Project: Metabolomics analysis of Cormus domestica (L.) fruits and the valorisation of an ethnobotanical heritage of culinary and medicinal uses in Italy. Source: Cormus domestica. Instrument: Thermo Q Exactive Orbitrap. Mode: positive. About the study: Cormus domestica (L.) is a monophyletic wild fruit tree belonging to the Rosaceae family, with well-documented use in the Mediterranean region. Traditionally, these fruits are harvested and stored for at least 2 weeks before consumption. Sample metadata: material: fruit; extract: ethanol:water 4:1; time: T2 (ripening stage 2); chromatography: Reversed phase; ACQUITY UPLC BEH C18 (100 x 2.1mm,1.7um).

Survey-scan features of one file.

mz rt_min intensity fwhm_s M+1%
562.394 9.95 2.4e6 2 25
518.368 9.95 2.3e6 2 17
546.398 9.95 2.2e6 2 29
555.284 9.95 1.4e6 2 -
269.167 9.95 1.2e6 2 -
277.156 9.96 1.1e7 3 28
597.339 9.96 7.3e6 2 35
604.441 9.96 2.7e6 3 41
511.338 9.96 1.6e6 3 -
311.152 9.96 1.5e6 2 -
134.333 9.96 1.0e6 2 -
299.169 9.97 1.0e7 3 34
641.365 9.97 5.3e6 3 44
291.180 9.97 1.3e6 2 -
590.425 9.97 1.1e6 3 -
329.208 9.97 5.2e6 3 20
324.253 9.97 1.6e6 2 -
107.049 9.97 1.5e6 2 -
343.195 9.98 8.4e6 2 39
344.315 9.98 4.7e6 3 28
685.391 9.98 4.6e6 3 34
73.828 9.98 2.6e6 2 -
73.827 9.98 2.0e6 2 -
74.490 9.98 1.6e6 2 -
648.467 9.98 1.6e6 2 56
74.489 9.98 1.3e6 2 -
195.101 9.98 1.3e6 3 -
781.432 9.98 1.2e6 3 -
693.380 9.98 1.1e6 2 -
365.208 9.98 6.2e6 2 41
79.271 9.98 2.5e6 3 -
79.269 9.98 2.3e6 3 -
78.720 9.98 1.6e6 2 -
78.719 9.98 1.4e6 2 -
737.406 9.98 1.4e6 3 43
335.206 9.98 1.2e6 2 43
357.219 9.98 1.1e6 2 -
840.567 9.99 9.3e6 3 47
779.514 9.99 7.6e6 2 45
387.221 9.99 4.5e6 3 50
423.265 9.99 4.5e6 2 38
407.287 9.99 3.7e6 3 51
409.234 9.99 3.2e6 3 48
729.418 9.99 3.2e6 3 45
74.377 9.99 3.0e6 3 -
773.444 9.99 2.1e6 3 51
84.162 9.99 1.4e6 3 -
84.161 9.99 1.3e6 3 -
355.178 9.99 1.3e6 2 -
421.215 9.99 1.3e6 3 -
377.191 9.99 1.0e6 2 -
429.300 9.99 6.2e6 3 41
889.548 9.99 5.0e6 3 49
445.278 9.99 4.9e6 2 56
884.592 9.99 4.0e6 2 44
467.291 9.99 3.6e6 2 49
823.540 9.99 3.3e6 3 53
464.813 9.99 2.7e6 2 38
431.247 9.99 2.3e6 2 52
483.380 9.99 2.1e6 3 35
293.208 9.99 1.5e6 3 -
928.619 9.99 1.3e6 2 60
486.826 9.99 1.3e6 2 41
867.566 9.99 1.3e6 2 -
420.787 9.99 1.1e6 3 -
421.290 9.99 1.1e6 3 -
401.251 9.99 1.1e6 2 -
443.228 9.99 1.0e6 3 -
446.236 10.00 1.9e6 3 40
442.800 10.00 1.9e6 2 53
424.223 10.00 1.5e6 3 66
455.351 10.00 1.5e6 4 34
489.304 10.00 1.5e6 2 57
817.470 10.00 1.1e6 3 -
500.295 10.00 8.8e6 3 56
497.817 10.00 7.8e6 2 50
451.313 10.00 4.7e6 3 50
522.308 10.00 3.8e6 2 51
402.357 10.00 3.6e6 3 28
473.326 10.00 3.4e6 3 57
933.574 10.00 1.6e6 3 61
495.841 10.00 1.3e6 2 -
519.830 10.01 3.3e6 3 66
79.075 10.01 3.2e6 15 -
280.263 10.01 1.9e6 3 -
468.249 10.01 1.6e6 3 47
544.321 10.01 1.6e6 2 66
541.843 10.01 1.0e6 3 97
320.256 10.01 4.7e6 2 23
298.274 10.01 1.3e6 3 -
405.261 10.02 6.1e6 2 27
467.349 10.02 1.1e6 2 -
322.271 10.02 2.7e6 2 21
373.162 10.02 1.5e6 3 -
249.182 10.02 1.4e6 2 -
481.364 10.02 1.0e6 2 -
319.224 10.03 3.1e6 3 19
297.242 10.03 1.7e6 4 -
162.991 10.04 1.2e6 7 -
521.308 10.04 1.1e6 2 -
477.282 10.04 1.0e6 2 -
228.232 10.06 1.8e6 2 -
283.224 10.06 1.6e6 4 -
323.219 10.06 1.2e6 3 -
274.214 10.07 2.3e6 6 19
252.232 10.07 1.3e6 6 -
162.991 10.08 1.2e6 1 -
391.318 10.08 4.4e6 3 24
307.224 10.09 1.9e6 4 22
493.328 10.09 1.7e6 3 36
353.266 10.09 3.3e6 3 20
240.232 10.09 1.9e6 3 16
309.203 10.09 1.8e6 11 15
262.214 10.10 2.5e6 2 17
469.365 10.10 1.1e6 2 35
337.234 10.10 1.1e6 5 -
483.380 10.10 6.7e6 3 34
162.991 10.11 1.2e6 3 -
419.313 10.11 2.7e6 3 28
333.276 10.12 8.3e6 3 24
473.362 10.12 7.1e6 2 34
311.294 10.12 2.5e6 3 21
313.273 10.12 2.5e6 3 16
299.258 10.12 1.6e6 3 20
425.377 10.12 1.1e6 3 28
321.240 10.13 6.6e6 3 18
395.276 10.13 1.1e6 4 -
293.208 10.13 1.5e6 3 -
228.232 10.14 3.5e6 2 15
675.470 10.14 3.2e6 2 43
250.214 10.14 2.6e6 2 18
391.245 10.16 1.5e6 2 24
389.302 10.16 1.2e6 7 27
305.211 10.17 2.7e6 2 24
327.193 10.17 1.5e6 2 -
283.224 10.17 1.2e6 3 -
473.362 10.17 5.3e6 2 33
331.224 10.17 4.4e6 3 21
309.241 10.17 1.9e6 3 18
140.068 10.17 1.6e6 17 -
589.341 10.17 1.3e6 2 34
335.292 10.17 1.3e6 3 -
701.371 10.17 1.2e6 2 32
437.341 10.18 4.5e6 2 31
409.346 10.18 2.2e6 3 38
207.174 10.18 1.5e6 2 -
162.991 10.18 1.2e6 4 -
358.367 10.19 1.5e6 3 26
312.362 10.20 9.4e6 3 23
477.333 10.20 5.2e6 2 35
333.240 10.20 3.3e6 4 23
427.245 10.20 1.5e6 2 29
323.255 10.20 6.7e6 3 17
283.263 10.20 2.7e6 3 20
371.162 10.20 2.1e6 10 -
293.247 10.20 1.2e6 4 -
312.184 10.21 3.6e6 2 14
266.188 10.21 1.2e6 2 -
477.439 10.21 3.6e6 2 32
455.456 10.21 1.4e6 2 -
307.260 10.22 1.8e6 3 18
162.991 10.22 1.2e6 3 -
395.313 10.22 1.1e6 2 -
473.362 10.23 7.6e6 2 31
589.341 10.23 1.2e6 3 37
352.245 10.23 1.2e6 2 -
261.221 10.25 2.5e6 4 18
362.200 10.25 1.9e6 4 24
323.305 10.25 1.9e6 4 19
316.203 10.25 3.5e6 5 22
407.313 10.25 3.1e6 6 28
104.107 10.25 2.5e6 2 -
337.235 10.25 2.0e6 3 -
240.232 10.25 1.8e6 2 -
520.339 10.25 1.7e6 2 30
262.214 10.25 1.6e6 2 -
542.321 10.25 1.1e6 2 -
659.475 10.26 4.7e6 2 47
384.193 10.26 2.9e6 2 27
637.493 10.26 1.7e6 2 44
341.305 10.26 1.2e6 3 -
363.287 10.26 7.1e6 3 22
297.240 10.26 3.6e6 5 18
355.320 10.26 1.2e6 3 -
478.292 10.27 1.4e6 2 27
437.341 10.27 3.5e6 4 -
293.209 10.28 2.0e6 2 -
365.266 10.28 9.6e6 3 20
247.169 10.28 2.9e6 2 18
207.174 10.28 2.6e6 2 15
514.425 10.28 2.1e6 3 34
931.678 10.28 1.7e6 2 62
754.574 10.28 1.7e6 3 48
500.409 10.28 1.5e6 2 37
493.308 10.28 1.5e6 3 28
385.378 10.28 1.5e6 2 -
343.284 10.28 1.2e6 3 -
203.179 10.28 1.1e6 2 -
455.351 10.29 7.4e6 2 31
341.266 10.29 7.0e6 4 21
403.318 10.29 4.8e6 3 26
430.389 10.29 2.1e6 3 30
380.337 10.29 1.7e6 4 -
257.190 10.29 1.5e6 3 23
381.336 10.29 1.2e6 3 -
385.292 10.30 9.3e6 4 23
424.363 10.31 2.6e6 4 -
162.991 10.31 1.1e6 3 -
468.389 10.31 3.3e6 4 26
512.415 10.31 2.9e6 5 31
556.441 10.31 1.9e6 5 -
467.349 10.31 1.7e6 3 32
600.467 10.31 1.4e6 4 44
473.344 10.32 6.9e6 5 29
561.396 10.32 3.4e6 5 30
483.380 10.32 2.1e6 2 32
605.423 10.32 2.0e6 5 40
517.370 10.32 4.0e6 5 29
354.172 10.32 2.1e6 2 23
227.125 10.32 1.4e6 119 -
507.488 10.33 1.0e7 2 37
299.305 10.33 6.4e6 2 19
237.221 10.33 6.2e6 2 16
292.203 10.33 5.8e6 3 -
344.217 10.33 5.3e6 2 22
362.166 10.33 4.2e6 2 18
219.210 10.33 2.3e6 2 -
322.222 10.33 1.8e6 2 -
366.162 10.33 1.8e6 2 -
354.249 10.33 1.4e6 2 -
406.187 10.33 1.2e6 2 -
313.321 10.33 1.0e6 2 -
285.290 10.33 2.4e6 2 -
520.339 10.35 9.2e6 2 32
542.321 10.35 5.7e6 2 31
279.647 10.35 2.7e6 2 36
141.958 10.35 1.5e6 6 -
329.245 10.36 1.6e6 2 -
478.292 10.36 1.5e6 2 23
649.449 10.36 1.3e6 5 -
162.991 10.36 1.3e6 2 -
302.245 10.36 2.2e6 2 -
277.214 10.36 1.9e6 2 -
280.263 10.36 1.5e6 2 -
313.177 10.37 2.8e6 2 24
325.235 10.37 4.7e6 2 18
179.070 10.37 1.5e6 3 -
326.200 10.37 1.2e6 3 -
425.287 10.39 1.0e7 2 23
367.281 10.39 7.8e6 4 21
253.213 10.39 4.1e6 2 14
421.340 10.39 1.7e6 2 -
399.358 10.39 1.6e6 2 29
371.219 10.39 1.1e6 2 -
493.328 10.40 2.2e6 3 38
374.302 10.40 1.3e6 3 -
439.303 10.41 1.4e6 2 28
275.258 10.41 2.4e6 2 -
439.266 10.41 2.0e6 2 24
295.263 10.41 1.8e6 7 -
377.302 10.41 1.7e6 2 -
162.991 10.41 1.1e6 4 -
629.402 10.42 2.2e6 2 39
465.282 10.42 1.1e6 4 -
385.292 10.42 8.3e6 2 24
380.337 10.42 1.2e6 2 -
429.318 10.43 6.5e6 2 23
473.344 10.43 4.5e6 2 27
517.370 10.43 2.9e6 2 -
561.396 10.43 1.8e6 2 34
605.422 10.43 1.1e6 2 35
512.415 10.44 1.5e6 2 36
424.363 10.44 1.4e6 2 23
468.389 10.44 1.3e6 2 32
556.441 10.44 1.2e6 2 32
162.991 10.44 1.1e6 1 -
141.958 10.44 1.4e6 3 -
679.417 10.44 1.2e6 2 46
361.234 10.45 2.2e6 2 25
307.226 10.45 1.3e6 4 -
357.203 10.45 3.8e6 3 21
340.393 10.45 2.1e6 3 29
553.255 10.45 1.1e6 2 35
267.229 10.45 1.1e6 3 -
346.271 10.46 1.1e6 2 -
315.252 10.46 3.5e6 2 21
321.240 10.46 1.4e6 3 -
431.349 10.47 1.1e6 4 -
318.219 10.48 1.0e7 4 21
245.226 10.48 6.1e6 2 21
388.182 10.48 6.1e6 2 18
348.238 10.48 4.7e6 2 28
311.305 10.48 3.6e6 3 20
299.237 10.48 2.7e6 1 52
432.203 10.48 2.3e6 2 -
184.169 10.48 2.2e6 2 -
392.177 10.48 2.1e6 2 32
75.560 10.48 2.0e6 2 -
156.138 10.48 1.7e6 2 -
210.185 10.48 1.4e6 2 -
142.122 10.48 1.4e6 2 -
114.091 10.48 1.4e6 3 -
196.169 10.48 1.2e6 2 -
643.472 10.48 1.2e6 1 -
70.065 10.48 1.2e6 2 -
224.201 10.48 1.1e6 2 -
128.107 10.48 1.1e6 2 -
581.501 10.48 9.5e6 2 37
339.337 10.48 2.8e6 2 30
380.187 10.48 2.3e6 2 26
198.185 10.48 1.9e6 2 -
170.154 10.48 1.5e6 2 -
109.101 10.48 1.1e6 3 -
311.255 10.49 1.0e7 4 16
438.220 10.49 1.5e6 2 -
535.360 10.49 1.1e6 2 -
292.261 10.49 1.1e6 2 -
270.279 10.49 1.0e6 2 -
350.326 10.50 2.0e6 4 -
351.250 10.50 5.9e6 2 23
619.438 10.50 3.4e6 5 33
663.464 10.50 2.2e6 5 -
377.326 10.50 2.0e6 5 -
614.483 10.50 1.9e6 5 37
141.958 10.50 1.6e6 3 -
339.250 10.50 1.4e6 3 -
151.096 10.50 1.3e6 4 -
387.253 10.50 1.2e6 5 40
707.491 10.50 1.1e6 5 47
409.266 10.50 1.0e6 5 -
575.412 10.51 4.8e6 5 31
394.352 10.51 4.0e6 5 27
570.457 10.51 2.6e6 6 -
277.213 10.51 2.2e6 2 20
195.122 10.51 1.1e6 5 -
531.386 10.51 6.7e6 5 29
482.405 10.51 4.6e6 5 24
438.378 10.51 4.5e6 5 25
526.431 10.51 4.2e6 5 29
421.328 10.51 1.3e6 2 -
518.321 10.52 8.5e6 2 28
433.365 10.52 3.3e6 2 27
267.647 10.52 3.0e6 2 30
326.245 10.52 1.6e6 4 29
586.309 10.52 1.0e6 2 -
141.958 10.52 1.3e6 7 -
377.266 10.53 2.6e6 2 21
454.292 10.53 1.6e6 2 23
461.360 10.53 1.5e6 3 33
569.501 10.53 1.0e6 2 37
353.230 10.53 1.0e6 2 -
337.271 10.54 9.4e6 2 18
352.216 10.54 3.1e6 2 18
306.219 10.54 2.0e6 2 -
557.501 10.54 1.7e6 1 29
313.321 10.54 1.6e6 2 -
358.232 10.54 1.1e6 2 -
297.279 10.55 2.7e6 2 21
481.313 10.55 1.6e6 2 32
658.509 10.55 1.3e6 5 37
643.526 10.56 2.2e6 23 41
337.307 10.57 1.8e6 2 -
321.240 10.57 1.1e6 3 -
375.323 10.58 9.1e6 2 26
339.250 10.58 2.4e6 2 19
353.341 10.58 2.2e6 2 21
162.991 10.58 1.2e6 3 -
104.107 10.59 7.0e6 2 5
377.266 10.59 6.1e6 2 22
177.007 10.59 3.0e6 93 -
522.355 10.59 2.1e6 2 33
544.337 10.59 1.6e6 2 27
351.250 10.60 2.6e6 3 -
153.005 10.60 2.0e6 43 -
537.355 10.60 1.6e6 2 38
377.339 10.60 1.1e6 3 -
121.017 10.60 2.3e6 44 -
328.261 10.62 8.4e6 4 21
306.279 10.62 3.1e6 4 23
311.255 10.63 5.4e6 3 18
725.480 10.63 1.4e6 3 48
769.506 10.63 1.0e6 3 41
439.356 10.64 8.2e6 3 34
282.221 10.64 1.8e6 3 25
417.297 10.64 1.6e6 3 25
141.958 10.64 1.3e6 4 -
479.349 10.64 4.0e6 4 35
191.179 10.64 2.9e6 3 12
637.428 10.64 2.9e6 3 43
681.454 10.64 2.1e6 2 43
588.446 10.64 1.7e6 2 27
632.473 10.64 1.4e6 2 34
501.331 10.64 1.4e6 3 32
356.285 10.64 1.4e6 2 -
544.420 10.64 1.3e6 3 36
676.499 10.64 1.1e6 3 56
505.349 10.65 4.8e6 2 27
549.375 10.65 4.4e6 2 33
593.402 10.65 3.9e6 2 36
461.323 10.65 3.1e6 2 32
